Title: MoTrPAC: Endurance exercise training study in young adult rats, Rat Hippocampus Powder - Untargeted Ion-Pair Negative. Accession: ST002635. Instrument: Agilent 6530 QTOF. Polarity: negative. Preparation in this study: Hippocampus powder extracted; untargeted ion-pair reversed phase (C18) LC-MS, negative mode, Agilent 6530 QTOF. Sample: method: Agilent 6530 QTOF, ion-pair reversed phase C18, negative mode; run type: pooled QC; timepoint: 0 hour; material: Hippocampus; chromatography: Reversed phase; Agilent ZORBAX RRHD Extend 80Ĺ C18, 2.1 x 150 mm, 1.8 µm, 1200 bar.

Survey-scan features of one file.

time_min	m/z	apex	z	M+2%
10.55	813.186	1.1e3	-	-
10.55	820.218	1.1e3	-	-
10.55	792.220	1.0e3	-	-
10.55	736.244	1.0e3	-	-
10.55	531.124	9.8e2	-	-
10.55	899.244	9.2e2	-	-
10.55	1110.262	9.0e2	-	-
10.55	585.128	8.4e2	-	-
10.55	1044.245	7.8e2	-	-
10.55	1195.236	7.4e2	-	-
10.55	789.245	6.5e2	-	-
10.56	512.117	2.5e3	1	-
10.56	346.137	1.8e3	-	-
10.56	597.091	1.1e3	-	-
10.56	667.129	1.1e3	-	-
10.56	1153.252	1.1e3	-	-
10.56	817.240	1.1e3	1	-
10.56	1047.149	1.0e3	-	-
10.56	1035.258	6.9e2	-	-
10.58	770.022	2.4e3	1	-
10.58	1138.147	1.8e3	1	-
10.58	854.999	1.8e3	1	-
10.58	673.146	1.5e3	1	-
10.58	962.240	1.3e3	-	-
10.58	905.193	8.4e2	-	-
10.58	755.150	8.3e2	-	-
10.58	503.122	7.4e2	-	-
10.58	347.146	7.3e2	-	-
10.60	676.122	1.6e3	-	-
10.60	686.048	1.5e3	-	-
10.60	939.980	1.4e3	-	-
10.60	594.118	1.3e3	1	-
10.60	716.273	1.1e3	-	-
10.60	231.943	1.0e3	-	-
10.60	316.921	9.8e2	-	-
10.60	410.145	9.6e2	-	-
10.60	679.097	9.3e2	-	-
10.60	965.215	9.1e2	-	-
10.60	594.051	7.5e2	-	-
10.60	1024.952	6.8e2	-	-
10.60	682.071	6.7e2	-	-
10.61	991.115	2.0e3	1	-
10.61	601.009	1.8e3	-	-
10.61	1076.093	8.3e2	-	-
10.61	432.126	8.0e2	-	-
10.63	511.155	9.5e2	-	-
10.63	656.831	8.4e2	-	-
10.63	685.987	7.7e2	-	-
10.63	1109.931	6.8e2	-	-
10.65	622.992	1.8e3	-	-
10.65	707.969	1.4e3	-	-
10.65	1081.718	1.1e3	-	-
10.65	953.041	9.1e2	-	-
10.65	1047.878	7.7e2	-	-
10.65	962.899	7.0e2	-	-
10.66	826.786	1.5e3	-	-
10.66	877.919	1.1e3	-	-
10.66	602.079	6.5e2	-	-
10.70	976.089	1.0e3	-	-
10.71	891.109	1.3e3	1	-
10.71	828.115	1.2e3	-	-
10.71	1166.697	8.2e2	-	-
10.71	1061.060	7.9e2	-	-
10.73	161.913	8.3e2	-	-
10.73	525.034	8.0e2	-	-
10.76	505.987	1.2e3	-	-
10.78	527.972	9.0e2	-	-
10.81	417.119	1.4e3	-	-
10.83	316.922	9.9e2	-	-
10.83	418.120	6.8e2	-	-
10.86	502.094	8.2e2	-	-
10.96	611.144	6.6e2	-	-
11.05	412.964	1.2e3	-	-
11.06	598.180	9.1e2	1	-
11.06	462.192	7.5e2	-	-
11.08	541.028	9.4e2	-	-
11.13	868.064	6.5e2	-	-
11.16	469.026	7.0e2	-	-
11.18	187.007	2.4e3	-	-
11.20	194.989	2.1e3	-	-
11.20	100.934	1.6e3	-	-
11.20	161.914	1.3e3	-	-
11.20	459.192	1.2e3	-	-
11.21	84.991	2.1e3	-	-
11.21	443.182	1.3e3	-	-
11.21	130.993	1.3e3	-	-
11.21	131.945	1.3e3	-	-
11.25	241.012	1.4e3	-	-
11.26	1071.174	1.8e3	1	-
11.26	327.198	1.2e3	-	-
11.26	395.149	1.0e3	-	-
11.26	1115.134	9.9e2	1	-
11.28	1093.156	1.1e3	1	-
11.30	377.190	9.7e2	-	-
11.31	162.998	7.1e2	-	-
11.33	602.209	1.4e3	-	-
11.33	1038.014	8.3e2	-	-
11.35	656.832	1.9e3	-	-
11.35	618.205	9.6e2	-	-
11.36	571.854	1.3e3	-	-
